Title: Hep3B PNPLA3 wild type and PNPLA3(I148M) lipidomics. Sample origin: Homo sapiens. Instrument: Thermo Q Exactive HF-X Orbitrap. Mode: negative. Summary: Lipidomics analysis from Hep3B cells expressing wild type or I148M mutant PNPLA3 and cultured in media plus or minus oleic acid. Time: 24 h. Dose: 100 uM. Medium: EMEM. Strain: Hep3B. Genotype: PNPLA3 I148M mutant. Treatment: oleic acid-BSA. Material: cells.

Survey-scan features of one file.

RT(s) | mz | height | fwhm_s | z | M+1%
1262 | 578.869 | 4.9e4 | 5 | - | -
1262 | 695.654 | 4.8e4 | 19 | 1 | 61
1262 | 859.588 | 4.7e4 | 4 | - | -
1262 | 410.951 | 4.7e4 | 7 | - | -
1262 | 572.924 | 4.6e4 | 6 | - | -
1262 | 469.913 | 4.1e4 | 8 | - | -
1263 | 504.936 | 3.1e5 | 8 | 1 | 10
1263 | 528.470 | 1.4e5 | 19 | - | -
1263 | 709.646 | 1.3e5 | 19 | 1 | 51
1263 | 297.153 | 1.3e5 | 22 | - | -
1263 | 538.959 | 1.2e5 | 10 | - | -
1263 | 470.972 | 1.2e5 | 15 | - | -
1263 | 797.602 | 1.2e5 | 5 | 1 | 38
1263 | 204.940 | 8.0e4 | 18 | - | -
1263 | 762.602 | 7.4e4 | 11 | 1 | 48
1263 | 715.613 | 6.9e4 | 4 | - | -
1263 | 609.558 | 6.8e4 | 17 | 1 | 62
1263 | 713.620 | 6.6e4 | 19 | - | -
1263 | 230.931 | 5.8e4 | 18 | - | -
1263 | 640.595 | 5.0e4 | 7 | - | -
1263 | 719.586 | 4.3e4 | 14 | 1 | 58
1263 | 444.891 | 4.0e4 | 6 | - | -
1264 | 500.439 | 9.8e4 | 20 | - | -
1264 | 569.514 | 5.3e4 | 20 | - | -
1264 | 668.627 | 4.2e4 | 19 | - | -
1265 | 248.890 | 2.2e5 | 19 | - | -
1265 | 248.936 | 8.2e4 | 13 | - | -
1265 | 210.999 | 4.0e4 | 22 | - | -
1266 | 981.812 | 8.4e4 | 4 | 1 | 49
1267 | 225.007 | 1.1e5 | 10 | - | -
1267 | 336.941 | 9.3e4 | 12 | 1 | 14
1267 | 947.784 | 8.2e4 | 5 | 1 | 71
1267 | 215.005 | 7.3e4 | 10 | - | -
1267 | 1870.621 | 4.1e4 | 4 | - | -
1267 | 932.863 | 3.9e4 | 5 | 1 | 80
1268 | 257.052 | 4.4e4 | 10 | - | -
1269 | 960.891 | 4.3e4 | 11 | - | -
1269 | 299.026 | 3.9e4 | 13 | - | -
1270 | 983.828 | 9.6e4 | 7 | 1 | 71
1270 | 249.036 | 7.5e4 | 3 | - | -
1270 | 960.896 | 5.3e4 | 4 | 1 | 88
1270 | 921.769 | 4.0e4 | 8 | 1 | 91
1272 | 268.954 | 3.9e4 | 11 | - | -
1273 | 879.766 | 5.4e4 | 4 | 1 | 73
1274 | 249.030 | 1.9e5 | 14 | - | -
1274 | 265.937 | 5.5e4 | 7 | - | -
1274 | 248.984 | 5.5e4 | 10 | - | -
1275 | 332.922 | 1.6e5 | 11 | - | -
1275 | 503.882 | 4.3e4 | 8 | - | -
1275 | 328.980 | 4.1e4 | 7 | - | -
1276 | 368.889 | 4.8e4 | 29 | - | -
1277 | 238.932 | 1.6e5 | 32 | - | -
1277 | 514.893 | 9.5e4 | 17 | - | -
1277 | 218.878 | 5.7e4 | 14 | - | -
1277 | 464.955 | 5.2e4 | 7 | - | -
1277 | 430.928 | 4.3e4 | 14 | - | -
1278 | 446.906 | 1.6e5 | 12 | - | -
1278 | 401.925 | 5.8e4 | 16 | - | -
1278 | 392.956 | 5.3e4 | 10 | - | -
1279 | 442.894 | 1.2e5 | 15 | - | -
1279 | 248.892 | 1.0e5 | 10 | - | -
1279 | 348.954 | 8.0e4 | 19 | - | -
1279 | 248.713 | 4.5e4 | 12 | - | -
1279 | 512.878 | 3.8e4 | 11 | - | -
1279 | 504.865 | 3.8e4 | 12 | - | -
1280 | 462.322 | 4.2e4 | 26 | - | -
1281 | 536.884 | 1.8e5 | 16 | - | -
1281 | 204.940 | 8.7e4 | 30 | - | -
1281 | 572.924 | 6.3e4 | 12 | - | -
1281 | 604.871 | 6.3e4 | 13 | - | -
1281 | 367.960 | 5.4e4 | 16 | - | -
1281 | 556.880 | 4.7e4 | 15 | - | -
1281 | 624.868 | 4.3e4 | 15 | - | -
1281 | 588.897 | 2.1e5 | 14 | - | -
1281 | 578.869 | 8.9e4 | 13 | - | -
1281 | 444.891 | 3.9e4 | 14 | - | -
1282 | 504.936 | 2.8e5 | 13 | 1 | 11
1282 | 510.881 | 1.0e5 | 14 | - | -
1282 | 609.558 | 8.2e4 | 30 | 1 | 48
1282 | 248.984 | 5.7e4 | 4 | - | -
1282 | 478.163 | 4.8e4 | 27 | - | -
1282 | 569.514 | 4.8e4 | 18 | - | -
1282 | 473.282 | 4.8e4 | 26 | - | -
1282 | 457.078 | 4.5e4 | 11 | - | -
1283 | 656.885 | 1.8e5 | 13 | 1 | 18
1283 | 737.581 | 7.5e4 | 14 | 1 | 54
1283 | 763.605 | 5.9e4 | 11 | - | -
1283 | 674.934 | 5.5e4 | 12 | - | -
1283 | 724.873 | 5.3e4 | 11 | - | -
1283 | 273.980 | 5.1e4 | 13 | - | -
1283 | 672.860 | 5.0e4 | 11 | - | -
1283 | 646.856 | 4.8e4 | 12 | - | -
1283 | 640.595 | 4.3e4 | 27 | - | -
1283 | 720.590 | 4.1e4 | 13 | - | -
1284 | 715.613 | 7.0e4 | 11 | - | -
1284 | 541.484 | 6.8e4 | 17 | - | -
1284 | 860.590 | 5.4e4 | 8 | - | -
1284 | 714.623 | 4.6e4 | 26 | - | -
1284 | 650.868 | 4.0e4 | 11 | - | -
1285 | 611.562 | 1.5e5 | 27 | - | -
1286 | 813.598 | 3.3e5 | 9 | 1 | 44
1286 | 274.977 | 1.8e5 | 16 | - | -
1286 | 793.629 | 1.1e5 | 10 | 1 | 54
1286 | 457.388 | 5.4e4 | 30 | - | -
1286 | 792.860 | 4.2e4 | 11 | - | -
1287 | 735.582 | 1.8e5 | 15 | 1 | 52
1287 | 797.602 | 1.7e5 | 9 | 1 | 57
1287 | 762.601 | 1.0e5 | 12 | - | -
1287 | 719.586 | 7.7e4 | 14 | - | -
1287 | 859.587 | 7.3e4 | 8 | - | -
1287 | 230.931 | 5.9e4 | 29 | - | -
1287 | 769.571 | 4.5e4 | 7 | - | -
1287 | 295.952 | 4.1e4 | 21 | - | -
1287 | 742.632 | 3.9e4 | 9 | - | -
1288 | 556.502 | 1.1e5 | 29 | - | -
1288 | 606.947 | 6.6e4 | 14 | - | -
1288 | 582.880 | 6.0e4 | 15 | - | -
1288 | 469.913 | 5.5e4 | 14 | - | -
1288 | 227.092 | 5.0e4 | 32 | - | -
1288 | 723.686 | 4.3e4 | 27 | - | -
1288 | 460.943 | 3.9e4 | 15 | - | -
1289 | 206.942 | 5.4e4 | 6 | - | -
1290 | 248.884 | 8.4e4 | 8 | - | -
1290 | 265.951 | 5.2e4 | 15 | - | -
1291 | 225.007 | 6.1e4 | 8 | - | -
1291 | 960.895 | 5.2e4 | 4 | - | -
1291 | 460.118 | 3.9e4 | 14 | - | -
1291 | 976.817 | 3.8e4 | 4 | - | -
1292 | 985.844 | 3.4e5 | 5 | 1 | 84
1292 | 429.150 | 5.2e4 | 6 | - | -
1292 | 266.932 | 4.9e4 | 14 | - | -
1293 | 356.144 | 3.9e4 | 15 | - | -
1293 | 210.998 | 3.8e4 | 13 | - | -
1294 | 959.828 | 1.4e5 | 5 | 1 | 69
1294 | 513.451 | 7.4e4 | 30 | 1 | 51
1296 | 204.970 | 1.7e5 | 15 | - | -
1296 | 214.370 | 7.5e4 | 32 | - | -
1296 | 407.169 | 6.1e4 | 16 | - | -
1296 | 371.901 | 4.4e4 | 31 | - | -
1296 | 250.109 | 9.4e4 | 16 | - | -
1296 | 430.069 | 7.6e4 | 28 | - | -
1296 | 308.916 | 7.4e4 | 10 | - | -
1296 | 214.367 | 6.9e4 | 13 | - | -
1296 | 471.404 | 5.3e4 | 27 | - | -
1296 | 297.059 | 4.2e4 | 27 | - | -
1296 | 529.471 | 3.8e4 | 8 | - | -
1297 | 527.467 | 3.7e5 | 27 | - | -
1297 | 400.909 | 1.6e5 | 30 | - | -
1297 | 639.593 | 1.1e5 | 27 | - | -
1297 | 247.820 | 8.8e4 | 17 | - | -
1297 | 485.420 | 8.0e4 | 31 | 1 | 45
1297 | 248.927 | 6.1e4 | 30 | - | -
1297 | 480.163 | 6.0e4 | 32 | - | -
1297 | 240.928 | 5.4e4 | 11 | - | -
1297 | 285.031 | 4.1e4 | 20 | - | -
1298 | 555.498 | 3.1e5 | 10 | - | -
1298 | 499.435 | 2.4e5 | 29 | 1 | 44
1298 | 583.531 | 1.9e5 | 28 | 1 | 52
1298 | 333.938 | 8.0e4 | 11 | - | -
1298 | 612.564 | 7.9e4 | 6 | - | -
1298 | 227.981 | 6.7e4 | 29 | - | -
1298 | 695.655 | 5.3e4 | 23 | - | -
1298 | 469.913 | 4.6e4 | 6 | - | -
1298 | 443.062 | 4.2e4 | 4 | - | -
1298 | 460.943 | 4.0e4 | 7 | - | -
1299 | 504.936 | 3.2e5 | 7 | 1 | 14
1299 | 656.885 | 2.0e5 | 7 | - | -
1299 | 274.976 | 1.9e5 | 9 | - | -
1299 | 813.597 | 1.8e5 | 6 | 1 | 59
1299 | 793.629 | 9.2e4 | 6 | 1 | 32
1299 | 797.602 | 8.9e4 | 7 | - | -
1299 | 510.881 | 8.6e4 | 6 | - | -
1299 | 477.161 | 7.2e4 | 32 | - | -
1299 | 410.951 | 5.5e4 | 6 | - | -
1299 | 859.587 | 4.1e4 | 4 | - | -
1300 | 536.884 | 2.0e5 | 9 | - | -
1300 | 249.033 | 1.8e5 | 4 | - | -
1300 | 588.897 | 1.8e5 | 8 | - | -
1300 | 735.582 | 1.6e5 | 8 | 1 | 50
1300 | 538.959 | 1.3e5 | 9 | - | -
1300 | 248.936 | 8.5e4 | 9 | - | -
1300 | 234.929 | 8.0e4 | 11 | - | -
1300 | 606.947 | 7.8e4 | 7 | - | -
1300 | 762.602 | 7.8e4 | 7 | - | -
1300 | 667.624 | 6.7e4 | 11 | 1 | 59
1300 | 296.892 | 6.4e4 | 9 | - | -
1300 | 401.925 | 6.3e4 | 8 | - | -
1300 | 435.894 | 6.2e4 | 12 | - | -
1300 | 376.904 | 5.6e4 | 28 | - | -
1300 | 367.960 | 5.4e4 | 6 | - | -
1300 | 572.924 | 5.3e4 | 7 | - | -
1300 | 578.869 | 5.0e4 | 5 | - | -
1300 | 719.586 | 4.7e4 | 7 | - | -
1300 | 674.934 | 4.4e4 | 9 | - | -
1300 | 444.891 | 4.4e4 | 9 | - | -
1300 | 352.988 | 4.1e4 | 6 | - | -
1300 | 640.911 | 3.9e4 | 5 | - | -
1301 | 374.907 | 1.5e5 | 10 | - | -
1301 | 442.894 | 1.4e5 | 7 | - | -
1301 | 514.893 | 9.7e4 | 10 | - | -
